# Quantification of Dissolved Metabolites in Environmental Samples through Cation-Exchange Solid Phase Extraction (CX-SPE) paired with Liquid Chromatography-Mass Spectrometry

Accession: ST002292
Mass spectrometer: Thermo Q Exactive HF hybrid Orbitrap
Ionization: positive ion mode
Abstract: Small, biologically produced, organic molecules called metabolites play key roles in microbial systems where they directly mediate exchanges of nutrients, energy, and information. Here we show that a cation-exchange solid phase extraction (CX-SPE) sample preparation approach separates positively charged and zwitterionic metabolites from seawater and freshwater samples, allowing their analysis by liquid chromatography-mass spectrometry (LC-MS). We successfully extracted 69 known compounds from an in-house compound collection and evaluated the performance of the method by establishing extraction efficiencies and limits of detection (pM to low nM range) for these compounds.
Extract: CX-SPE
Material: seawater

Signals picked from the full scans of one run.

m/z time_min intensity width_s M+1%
355.060 11.41 3.1e4 21 -
115.095 11.41 2.0e4 14 -
402.016 11.43 2.0e4 29 -
419.001 11.44 3.6e4 18 -
140.034 11.44 3.4e4 108 -
442.274 11.44 2.0e4 115 -
586.125 11.51 2.0e4 24 -
397.020 11.52 1.3e5 20 13
141.047 11.52 6.2e4 28 -
431.033 11.52 4.6e4 21 -
474.997 11.52 3.4e4 21 -
608.108 11.52 2.5e4 20 -
224.100 11.52 2.1e4 96 -
227.201 11.52 1.7e4 36 -
453.015 11.54 5.2e4 17 -
106.050 11.56 1.1e5 13 -
210.998 11.56 3.8e4 17 -
225.087 11.56 3.0e4 19 -
150.014 11.56 2.7e4 15 -
105.045 11.57 7.6e4 222 -
116.082 11.62 5.7e4 5 -
153.114 11.62 4.4e4 6 -
141.077 11.62 3.2e4 10 -
89.035 11.62 2.6e4 15 -
175.098 11.62 2.2e4 65 -
296.045 11.62 2.1e4 16 -
102.067 11.64 1.3e5 6 -
99.067 11.64 4.1e4 6 -
170.093 11.64 3.3e4 5 -
107.967 11.64 2.6e4 13 -
155.082 11.64 2.0e4 18 -
185.140 11.64 2.0e4 15 -
121.076 11.64 1.7e4 82 -
141.074 11.66 1.3e5 5 -
114.103 11.66 1.1e5 6 -
130.098 11.66 1.0e5 6 -
100.087 11.66 6.2e4 13 -
145.097 11.66 6.0e4 7 -
168.113 11.66 5.9e4 12 -
151.098 11.66 5.8e4 7 -
